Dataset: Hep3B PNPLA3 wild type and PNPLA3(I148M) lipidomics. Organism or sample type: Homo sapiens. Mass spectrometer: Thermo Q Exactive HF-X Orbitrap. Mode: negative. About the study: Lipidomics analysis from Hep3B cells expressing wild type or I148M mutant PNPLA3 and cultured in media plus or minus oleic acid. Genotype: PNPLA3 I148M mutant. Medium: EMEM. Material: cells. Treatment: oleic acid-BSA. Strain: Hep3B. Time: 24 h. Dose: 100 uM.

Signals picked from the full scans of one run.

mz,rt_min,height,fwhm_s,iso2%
242.994,15.64,4.7e4,13,-
769.624,15.67,3.6e5,6,-
1154.779,15.67,1.8e5,4,-
703.590,15.67,7.5e4,11,-
810.602,15.68,1.4e5,4,-
1504.280,15.68,1.0e5,4,-
294.179,15.68,7.6e4,18,-
232.931,15.68,6.1e4,26,-
302.833,15.68,5.9e4,25,-
214.398,15.70,2.0e5,9,-
875.671,15.70,8.6e4,13,-
486.997,15.70,8.5e4,8,-
1124.613,15.70,7.6e4,19,-
299.259,15.70,5.9e4,7,-
764.603,15.72,3.1e5,8,-
652.589,15.72,3.0e5,6,-
696.615,15.72,3.0e5,6,-
847.648,15.72,3.0e5,12,-
777.636,15.72,2.8e5,13,-
792.614,15.72,2.6e5,20,-
776.641,15.72,2.6e5,5,-
701.585,15.72,1.9e5,22,-
481.332,15.72,1.8e5,21,-
909.690,15.72,1.5e5,13,-
344.979,15.72,8.5e4,65,-
1010.630,15.72,7.1e4,18,-
227.092,15.72,5.5e4,22,-
709.647,15.73,3.5e5,12,-
592.568,15.73,3.0e5,5,-
1095.854,15.73,2.9e5,13,34
720.578,15.73,2.2e5,5,-
214.395,15.73,2.1e5,5,-
941.638,15.73,2.1e5,13,-
1129.624,15.73,2.0e5,12,-
849.647,15.73,1.9e5,8,-
811.582,15.73,1.6e5,13,-
1668.353,15.73,1.5e5,5,-
743.596,15.73,1.3e5,19,-
1673.359,15.73,1.2e5,10,-
411.384,15.73,1.2e5,14,-
483.442,15.73,1.0e5,12,-
926.613,15.73,9.1e4,14,-
977.678,15.73,8.9e4,15,-
485.420,15.73,8.4e4,19,-
681.614,15.73,8.4e4,4,-
871.666,15.73,8.3e4,17,-
513.451,15.73,6.9e4,8,-
500.438,15.73,6.7e4,13,-
474.286,15.73,5.2e4,22,-
693.652,15.74,3.4e5,9,-
761.640,15.74,1.5e5,9,-
206.972,15.74,1.2e5,10,-
915.632,15.74,1.1e5,26,-
582.530,15.74,7.2e4,27,-
754.576,15.74,7.0e4,5,-
1061.638,15.76,2.9e5,19,-
769.571,15.76,2.1e5,45,-
848.651,15.76,1.9e5,11,-
865.040,15.76,1.6e5,8,-
858.776,15.76,1.6e5,6,-
857.204,15.76,1.5e5,13,-
858.122,15.76,1.2e5,10,-
1007.898,15.76,1.2e5,9,-
214.419,15.76,9.6e4,14,-
1009.624,15.76,9.5e4,12,-
727.599,15.76,7.9e4,9,-
1107.631,15.76,6.9e4,7,-
214.670,15.76,6.8e4,10,-
1002.601,15.76,5.9e4,6,-
971.656,15.77,1.9e5,14,35
1055.621,15.77,1.8e5,13,-
214.425,15.77,1.6e5,8,-
1738.338,15.77,1.6e5,9,68
649.514,15.77,1.3e5,13,-
1123.608,15.77,1.1e5,17,-
796.588,15.77,1.0e5,8,-
1806.327,15.77,9.6e4,9,-
1197.613,15.77,7.3e4,19,-
757.648,15.77,7.2e4,15,-
829.592,15.77,6.5e4,10,-
234.929,15.77,6.0e4,7,-
874.667,15.79,1.7e5,11,-
473.283,15.79,1.5e5,27,-
943.712,15.79,1.2e5,12,-
1062.641,15.81,1.7e5,19,-
611.562,15.81,7.3e4,37,-
677.545,15.82,2.2e5,67,-
1585.263,15.82,1.0e5,4,-
650.517,15.82,5.9e4,38,-
329.233,15.82,5.8e4,8,-
840.574,15.83,3.5e5,7,19
983.841,15.83,1.2e5,6,-
908.563,15.83,1.1e5,7,-
870.668,15.83,1.1e5,4,-
1039.645,15.83,8.8e4,13,-
1611.277,15.83,8.0e4,7,-
795.589,15.83,7.5e4,12,-
795.636,15.85,1.7e5,16,-
934.578,15.85,1.4e5,7,-
928.563,15.85,8.4e4,6,-
